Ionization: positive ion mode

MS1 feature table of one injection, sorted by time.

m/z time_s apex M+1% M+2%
327.002 36 2.5e3 - -
94.041 36 2.3e3 - -
499.028 36 3.9e3 - -
297.028 36 2.4e3 - -
292.000 36 2.4e3 - -
350.959 37 2.8e3 - -
347.024 38 5.3e3 - -
213.016 38 3.7e3 - -
128.951 38 1.4e4 - -
404.017 38 5.3e3 - -
258.946 38 4.9e3 - -
317.982 38 2.7e3 - -
422.030 38 5.1e3 - -
156.040 38 2.8e3 - -
229.155 39 5.7e3 - -
218.983 39 2.8e3 - -
289.926 39 2.6e3 - -
182.985 39 2.4e3 - -
282.119 40 1.1e4 12 -
247.044 40 3.7e3 - -
216.086 40 2.3e3 - -
405.207 40 7.8e3 18 -
150.077 40 3.4e3 - -
223.032 41 5.4e3 - -
288.965 41 3.0e3 - -
125.517 41 2.6e3 - -
269.529 41 2.5e3 - -
136.014 41 1.2e4 - -
273.041 41 1.1e4 - -
250.025 41 4.6e3 - -
296.029 41 4.4e3 - -
320.945 41 3.7e3 - -
84.045 41 3.1e3 - -
209.024 41 2.9e3 - -
278.020 41 2.9e3 - -
229.976 41 2.8e3 - -
320.030 41 2.7e3 - -
202.516 41 2.1e3 - -
227.035 41 7.1e3 - -
232.013 41 6.8e3 - -
167.996 41 4.0e3 - -
370.052 41 2.6e3 - -
297.042 41 2.6e3 - -
158.155 41 2.4e3 - -
325.009 41 2.1e3 - -
255.003 42 5.4e3 - -
290.135 42 3.5e3 - -
241.156 42 6.0e3 13 -
422.029 43 4.0e3 12 -
139.985 43 3.3e3 - -
249.152 44 5.9e3 - -
112.979 44 3.5e3 - -
216.086 45 2.4e3 - -
325.921 45 2.4e3 - -
141.958 45 1.8e4 - -
357.077 45 2.7e3 - -
159.969 46 1.3e4 - -
169.046 46 3.5e3 - -
338.950 46 2.4e3 - -
147.989 47 2.2e3 - -
231.907 47 2.2e3 - -
220.023 48 7.0e3 - -
206.048 48 5.6e3 - -
218.980 48 2.9e3 - -
180.540 48 3.9e3 - -
173.001 48 3.4e3 - -
380.996 49 4.6e3 - -
255.003 49 3.3e3 - -
181.025 49 8.4e3 - -
258.130 49 3.9e3 - -
245.083 49 2.2e3 - -
402.010 50 2.1e3 - -
162.530 50 7.1e3 16 -
364.067 50 5.2e3 - -
213.510 50 3.1e3 - -
171.534 50 1.3e4 - -
313.051 50 1.2e4 21 17
347.039 50 6.5e3 - -
412.981 50 5.4e3 - -
388.067 50 5.0e3 - -
210.020 50 5.0e3 - -
264.048 50 5.0e3 - -
192.010 50 4.1e3 - -
196.987 50 3.5e3 - -
397.003 50 3.3e3 29 72
222.516 50 2.1e3 - -
251.084 51 5.1e3 - -
192.006 51 3.9e3 - -
405.058 51 3.9e3 16 -
573.101 51 2.8e3 27 -
301.076 51 2.8e3 23 -
430.990 51 2.5e3 28 -
216.089 51 2.4e3 - -
346.019 51 7.2e3 - -
464.095 51 4.8e3 20 -
91.054 52 9.5e3 8 -
283.024 52 6.9e3 - -
204.062 52 4.9e3 - -
121.064 52 3.0e3 - -
95.049 52 1.3e4 6 -
220.026 52 7.7e3 - -
401.102 52 2.8e3 - -
317.998 52 4.5e3 - -
367.996 52 2.4e3 - -
349.987 53 3.7e3 - -
230.187 54 3.6e3 - -
255.003 54 3.2e3 - -
247.048 54 3.3e3 - -
173.030 55 6.1e3 - -
202.038 55 5.5e3 - -
464.070 55 2.2e3 23 25
272.960 55 7.6e3 - -
419.060 55 4.7e3 14 -
304.066 55 4.5e3 - -
331.002 55 3.4e3 - -
331.995 55 2.8e3 32 -
256.980 55 2.2e3 - -
205.997 55 2.1e3 - -
344.057 55 9.8e3 - -
360.026 55 9.2e3 12 -
332.000 55 3.3e3 - -
276.072 55 2.2e3 - -
322.076 56 1.3e4 - -
216.053 56 1.1e4 - -
132.102 56 1.0e4 - -
86.096 56 8.4e3 6 -
279.092 56 6.6e3 20 -
180.516 56 3.6e3 - -
189.522 56 3.5e3 - -
378.034 56 2.8e3 - -
275.094 56 2.5e3 - -
286.058 56 2.4e3 - -
300.006 56 3.2e3 - -
169.048 57 3.3e3 - -
236.992 57 2.6e3 - -
236.073 58 1.5e4 - -
255.000 58 3.6e3 - -
308.956 58 2.3e3 - -
233.115 58 4.3e3 - -
231.907 58 3.2e3 - -
291.964 59 2.5e3 - -
159.149 59 6.9e3 - -
343.066 60 2.5e3 - -
86.096 61 1.6e4 6 -
300.005 61 6.6e3 - -
234.065 61 5.9e3 - -
301.144 61 5.8e3 16 -
233.046 61 5.0e3 - -
292.083 61 4.7e3 - -
319.153 61 4.2e3 - -
200.077 61 4.0e3 - -
318.018 61 3.7e3 - -
470.184 61 3.5e3 - -
432.233 61 3.5e3 - -
360.182 61 3.1e3 - -
399.109 61 3.0e3 - -
275.094 61 8.3e3 - -
347.150 61 5.6e3 21 -
359.042 61 5.6e3 - -
229.087 61 3.8e3 - -
268.020 61 2.6e3 - -
259.117 61 2.5e3 - -
198.942 61 1.3e4 - -
77.039 61 1.1e4 - -
299.049 61 1.1e4 - -
194.154 61 1.1e4 - -
231.910 61 8.6e3 - -
220.874 61 7.1e3 - -
350.834 61 6.8e3 - -
297.923 61 5.2e3 - -
280.094 61 3.7e3 - -
428.005 61 3.7e3 - -
432.552 61 3.3e3 - -
101.950 61 2.4e3 - -
165.980 61 2.2e3 - -
327.054 62 6.0e3 - -
385.129 62 1.4e4 17 -
170.065 62 3.8e3 - -
318.068 63 4.3e3 38 -
484.116 63 7.6e3 18 10
651.105 63 5.8e3 28 14
337.042 63 4.2e3 42 -
250.080 63 2.7e3 - -
635.135 63 2.5e3 - -
298.571 63 2.4e3 - -
346.028 63 2.2e3 27 -
218.977 63 2.2e3 - -
353.016 63 2.1e3 39 -
345.029 63 1.3e4 27 -
258.130 63 3.1e3 - -
355.074 63 2.4e3 - -
271.920 64 2.1e3 - -
279.096 64 5.1e3 - -
279.910 64 2.2e3 - -
255.000 65 4.0e3 - -
239.969 65 3.3e3 - -
282.910 66 2.2e3 - -
189.007 66 2.8e3 - -
216.089 66 2.4e3 - -
190.004 66 2.2e3 - -
231.907 67 3.3e3 - -
112.007 67 2.5e3 - -
158.962 68 4.9e3 - -
271.916 68 2.6e3 - -
216.086 69 2.3e3 - -
173.001 70 3.6e3 - -
263.928 70 3.1e3 - -
265.086 70 2.2e3 - -
326.055 70 2.2e3 - -
195.962 70 4.8e3 - -
271.913 71 2.2e3 - -
255.000 72 4.0e3 - -
357.074 72 3.1e3 - -
231.910 73 3.5e3 - -
325.920 73 3.1e3 - -
218.977 73 2.4e3 - -
272.933 74 3.8e3 - -
218.974 74 2.4e3 - -
137.065 74 2.6e3 - -
325.913 75 2.5e3 - -
239.969 75 4.1e3 - -
271.916 75 2.2e3 - -
274.114 76 2.5e3 13 -
119.035 76 2.1e3 - -
218.151 76 7.8e3 - -
130.967 77 9.6e3 - -
272.936 77 4.0e3 - -
110.008 77 1.4e4 - -
348.069 77 1.1e4 11 -
218.148 78 9.8e3 - -
282.907 78 2.9e3 - -
255.000 78 4.0e3 - -
111.010 79 2.2e3 - -
231.907 79 3.7e3 - -
216.089 79 2.5e3 - -
239.969 80 3.5e3 - -
282.903 80 2.3e3 - -
242.002 80 2.8e3 - -
289.926 80 6.0e3 - -
165.048 81 3.9e3 - -
308.955 81 3.0e3 - -
236.989 81 2.7e3 - -
291.964 81 3.9e3 - -
218.974 81 2.6e3 - -
241.995 82 2.3e3 - -
239.969 82 4.0e3 - -
220.169 82 2.5e3 - -
216.089 82 2.5e3 - -
254.997 83 3.9e3 - -
357.075 83 3.2e3 - -
236.992 83 2.7e3 - -
279.910 83 2.5e3 - -
279.907 83 2.3e3 - -
316.052 84 3.8e3 - -
275.987 84 2.9e3 - -
271.916 84 2.5e3 - -
239.966 85 3.7e3 - -
308.046 86 1.0e4 - -
229.155 87 3.5e3 - -
293.075 88 4.4e3 - -
306.081 88 9.9e3 - -
284.099 88 7.8e3 - -
205.021 88 4.7e3 - -
322.054 88 2.9e3 - -
368.049 88 2.3e3 - -
119.035 89 1.0e4 - -
183.540 89 2.6e3 - -
368.053 89 2.3e3 - -
518.000 89 2.2e3 26 -
269.086 89 9.2e3 - -
574.161 89 9.2e3 29 -
229.152 89 4.6e3 13 -
369.012 89 4.2e3 - -
222.040 89 3.4e3 22 -
135.030 89 2.4e3 - -
412.077 89 1.6e4 23 -
159.027 89 1.5e4 - -
638.109 89 8.3e3 20 -
309.043 89 6.7e3 - -
279.092 89 5.1e3 - -
337.062 89 4.7e3 24 -
499.988 89 2.7e3 - -
464.040 89 2.5e3 21 -
543.175 89 2.2e3 - -
371.051 90 1.6e4 15 -
429.067 90 1.2e4 - -
193.004 90 9.1e3 - -
621.120 90 8.8e3 29 8
154.022 90 5.8e3 - -
396.098 90 4.3e3 28 -
422.102 90 3.6e3 38 -
501.007 90 2.9e3 43 -
234.028 90 2.8e3 - -
421.024 90 2.2e3 - -
498.970 90 2.2e3 - -
482.999 90 8.9e3 - -
370.029 90 5.9e3 - -
237.989 90 5.8e3 - -
388.040 90 4.5e3 - -
236.980 90 2.4e3 - -
518.159 90 2.3e3 - -
239.013 90 2.2e3 - -
569.153 90 2.3e3 - -
258.133 91 3.7e3 - -
285.103 91 1.2e4 - -
198.941 91 1.2e4 - -
77.039 91 1.1e4 - -
188.920 91 1.1e4 - -
88.024 91 8.3e3 - -
100.113 91 7.6e3 - -
231.909 91 7.1e3 - -
280.095 91 6.3e3 - -
288.066 91 6.1e3 - -
601.089 91 3.8e3 - -
428.004 91 3.4e3 - -
361.868 91 2.7e3 - -
250.941 91 2.6e3 - -
469.022 91 2.5e3 - -
216.954 91 2.3e3 - -
301.920 91 2.2e3 - -
282.903 92 2.2e3 - -
218.977 92 2.2e3 - -
255.000 93 4.1e3 - -
263.928 94 3.0e3 - -
218.974 94 2.4e3 - -
282.907 94 2.4e3 - -
279.910 94 2.3e3 - -
239.969 95 4.1e3 - -
325.915 95 2.7e3 - -
220.169 95 2.1e3 - -
271.916 95 2.6e3 - -
220.166 96 2.2e3 - -
158.962 97 4.9e3 - -
279.910 97 2.5e3 - -
271.920 97 2.3e3 - -
215.092 98 6.6e3 - -
216.089 98 2.7e3 - -
189.053 98 2.6e3 - -
218.974 98 2.5e3 - -
279.907 99 2.5e3 - -
282.903 99 2.5e3 - -
236.992 99 3.0e3 - -
239.966 100 3.8e3 20 -
263.928 100 3.1e3 - -
241.995 100 2.5e3 - -
272.933 100 3.9e3 - -
157.104 100 2.5e3 - -
357.078 101 3.5e3 - -
147.989 101 3.0e3 - -
271.920 101 2.3e3 - -
160.987 102 1.6e4 - -
257.979 102 1.3e4 - -
282.907 102 2.4e3 - -
290.087 103 3.2e3 - -
108.537 103 5.0e3 - -
254.997 103 4.9e3 - -
185.559 103 3.8e3 - -
308.955 103 3.3e3 - -
275.987 103 2.9e3 - -
279.910 103 2.4e3 - -
220.169 103 2.3e3 - -
187.056 103 1.4e4 - -
220.023 103 1.3e4 - -
325.920 103 2.9e3 - -
279.907 103 2.3e3 - -
118.123 104 9.5e3 8 -
162.008 104 6.4e3 - -
130.017 104 3.8e3 - -
218.974 104 2.5e3 - -
242.002 104 2.4e3 - -
290.944 104 1.3e4 - -
338.948 104 3.7e3 26 -
204.045 105 4.2e3 - -
190.004 105 2.4e3 - -
357.080 105 3.4e3 - -
79.018 105 1.1e4 - -
274.965 106 4.6e3 - -
171.993 106 3.6e3 - -
334.024 106 3.7e3 29 -
291.964 106 3.7e3 - -
112.051 106 3.1e3 - -
291.057 106 1.1e4 - -
334.029 106 3.4e3 32 -
159.027 107 6.0e3 - -
250.080 107 4.0e3 12 -
262.163 107 3.8e3 - -
293.076 107 3.8e3 18 -
188.064 107 8.4e3 - -
258.979 107 2.6e3 - -
920.272 108 5.0e3 63 -
255.000 108 3.8e3 - -
271.920 108 2.6e3 - -
362.087 109 4.4e3 - -
272.933 109 4.4e3 - -
357.074 109 2.7e3 21 -
216.089 109 2.6e3 - -
242.002 109 2.4e3 - -
297.105 110 5.8e3 - -
167.012 110 9.0e3 - -
246.206 110 2.8e3 - -
